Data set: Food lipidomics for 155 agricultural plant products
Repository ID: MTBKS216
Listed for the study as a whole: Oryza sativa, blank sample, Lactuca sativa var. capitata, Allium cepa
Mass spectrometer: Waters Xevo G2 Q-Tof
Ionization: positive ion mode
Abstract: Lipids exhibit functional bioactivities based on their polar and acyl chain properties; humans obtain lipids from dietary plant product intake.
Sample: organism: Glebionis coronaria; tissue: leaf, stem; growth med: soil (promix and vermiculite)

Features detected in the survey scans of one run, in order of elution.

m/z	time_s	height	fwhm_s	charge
746.587	476	3.1e2	15	-
745.586	476	2.9e2	9	-
924.800	478	1.3e3	9	-
758.581	478	7.3e2	12	-
910.774	478	6.7e2	8	-
1077.894	478	4.9e2	8	-
1026.872	479	5.3e2	5	-
832.741	479	5.1e2	5	1
926.817	479	3.3e2	6	-
1012.854	479	1.2e3	6	1
917.695	479	8.6e2	8	1
169.136	479	6.4e2	5	-
836.774	479	6.2e2	3	-
535.418	479	4.7e2	8	-
952.805	479	4.2e2	6	-
1013.851	480	7.2e2	6	-
899.039	480	3.9e2	5	-
832.727	480	3.5e2	9	1
1027.881	481	6.0e2	7	-
859.746	481	5.2e2	4	-
898.549	481	3.7e2	15	1
794.705	481	4.7e2	8	-
712.499	482	7.2e2	3	-
893.526	482	8.5e2	13	-
170.125	482	7.8e2	2	-
410.388	482	4.1e2	2	-
766.647	483	1.2e3	5	-
1131.302	483	4.3e2	3	-
338.341	483	3.8e2	4	-
641.587	483	1.0e3	2	-
700.645	483	7.7e2	2	-
792.559	483	2.9e2	5	-
754.726	484	9.4e2	3	1
873.577	484	7.3e2	5	-
722.686	484	3.3e2	3	-
782.538	484	3.2e2	9	-
820.743	484	1.4e3	2	1
690.506	484	1.3e3	18	1
1130.319	484	6.9e2	4	-
967.837	484	4.8e2	1	-
1467.001	484	2.9e2	3	-
820.753	484	8.4e2	3	-
735.694	484	3.6e2	4	1
429.372	484	1.1e3	12	-
699.647	484	7.6e2	5	-
857.504	484	6.6e2	2	-
755.747	484	3.9e2	3	-
720.681	485	1.4e3	5	1
535.425	485	6.9e2	5	-
688.495	485	5.5e2	2	-
575.503	485	4.6e2	9	-
938.818	485	4.3e2	1	-
538.446	485	1.4e3	2	-
721.697	485	6.7e2	5	-
660.610	485	4.6e2	4	-
729.646	485	3.4e2	2	-
641.609	485	3.3e2	1	-
241.202	485	5.3e2	1	-
783.719	485	3.4e2	5	-
111.093	485	3.1e2	2	-
641.579	485	1.0e3	3	-
695.468	485	5.1e2	3	-
535.438	485	4.0e2	2	-
209.079	485	3.4e2	2	-
695.685	486	1.1e3	2	-
758.565	486	9.7e2	14	-
870.728	486	4.8e2	1	-
673.474	486	3.2e2	5	-
784.544	486	5.0e2	3	-
894.536	486	3.9e2	1	-
925.805	486	3.7e2	2	-
688.480	486	3.3e2	2	1
897.775	486	1.2e3	1	-
766.673	486	1.2e3	1	-
149.026	486	1.0e3	6	-
963.821	486	6.9e2	2	-
782.721	486	6.3e2	5	-
713.489	487	4.8e2	5	-
937.789	487	4.7e2	1	-
691.501	487	4.4e2	5	-
1131.303	487	4.1e2	2	-
809.720	487	3.7e2	2	-
907.520	487	2.9e2	4	-
170.131	487	8.9e2	6	-
848.756	487	7.9e2	5	-
690.521	487	5.4e2	1	-
782.553	487	5.0e2	3	-
759.572	487	4.8e2	14	-
857.523	487	4.7e2	3	-
873.554	487	3.7e2	3	-
171.149	487	3.3e2	3	-
796.727	487	3.0e2	1	-
129.099	487	1.0e3	2	-
923.809	487	5.5e2	2	-
767.641	487	3.7e2	1	-
392.284	487	3.2e2	3	-
885.766	487	6.1e2	7	-
391.286	488	1.2e3	7	-
773.514	488	5.4e2	3	-
207.162	488	4.4e2	4	-
125.109	488	3.3e2	3	-
167.036	488	3.2e2	13	-
889.780	488	3.1e2	2	-
714.504	488	1.2e3	20	-
111.094	488	6.4e2	1	-
1070.330	488	3.6e2	1	-
183.153	488	3.4e2	2	-
1419.007	488	3.0e2	3	-
884.767	488	1.0e3	7	-
710.681	488	5.7e2	1	-
1138.979	488	3.7e2	2	-
778.526	488	3.3e2	2	-
568.430	488	3.0e2	2	-
795.711	489	8.4e2	2	-
885.586	489	6.9e2	1	-
795.597	489	5.1e2	3	-
873.575	489	5.1e2	4	-
712.491	489	8.6e2	6	-
910.783	489	6.2e2	6	-
911.771	489	4.9e2	4	-
1063.916	489	4.4e2	3	1
645.613	489	4.2e2	3	-
1024.863	489	3.9e2	2	-
749.645	489	3.8e2	1	-
695.461	489	2.9e2	2	-
890.545	489	1.2e3	4	-
188.962	489	9.3e2	3	-
767.652	489	5.5e2	2	-
716.517	489	5.4e2	14	-
885.749	489	4.7e2	5	-
782.592	489	3.3e2	2	-
812.630	489	3.0e2	6	-
694.657	489	3.9e2	1	-
971.856	489	3.7e2	4	-
715.502	490	3.4e2	13	-
712.485	491	7.5e2	8	-
893.528	491	7.2e2	3	-
889.547	491	6.8e2	4	2
766.638	491	4.6e2	8	-
848.723	491	4.3e2	3	-
338.344	491	3.1e2	7	-
171.153	491	2.9e2	7	-
887.778	491	8.1e2	5	-
848.766	491	7.6e2	6	-
782.574	491	6.1e2	8	-
888.783	492	7.8e2	6	-
960.814	492	6.5e2	4	1
917.811	492	6.2e2	4	-
780.542	492	5.8e2	5	-
1038.870	492	5.0e2	7	-
958.834	492	4.3e2	5	-
879.730	492	3.9e2	3	-
1039.889	492	3.3e2	4	-
199.170	492	3.1e2	7	-
944.821	492	6.1e2	5	-
959.817	492	5.2e2	4	-
129.104	492	3.7e2	8	-
989.849	493	1.4e3	6	-
929.800	493	6.3e2	6	-
695.448	493	4.9e2	6	-
575.511	493	4.6e2	6	-
873.649	493	4.4e2	6	-
873.535	493	3.2e2	4	-
712.474	494	8.0e2	8	-
822.805	494	6.5e2	3	-
893.697	495	9.9e2	7	-
886.764	495	9.4e2	5	-
1003.862	495	9.1e2	5	-
989.865	495	8.7e2	8	-
1467.009	495	4.7e2	7	-
902.799	495	4.0e2	9	-
409.380	496	8.2e2	9	-
715.516	496	5.3e2	11	-
904.733	496	4.9e2	5	-
409.390	497	4.4e2	6	-
1036.860	498	4.2e2	7	-
691.510	498	3.9e2	4	-
709.691	499	9.5e2	6	1
1308.950	499	4.3e2	5	1
190.963	499	2.9e2	5	-
708.682	499	1.2e3	4	-
926.816	499	9.7e2	7	1
796.735	499	9.4e2	4	1
279.160	499	5.2e2	5	-
784.562	499	5.0e2	6	-
713.497	499	4.2e2	2	-
782.569	500	6.8e2	9	-
970.830	500	3.8e2	4	-
188.959	500	9.0e2	6	-
535.428	500	5.1e2	7	-
429.373	500	4.6e2	4	-
780.548	500	4.1e2	4	-
939.839	501	7.1e2	4	-
1028.874	501	5.3e2	7	-
392.289	501	3.7e2	6	-
992.865	501	5.4e2	4	-
784.525	501	5.0e2	4	-
766.650	501	3.6e2	8	1
860.752	501	2.9e2	2	-
992.842	502	9.3e2	6	-
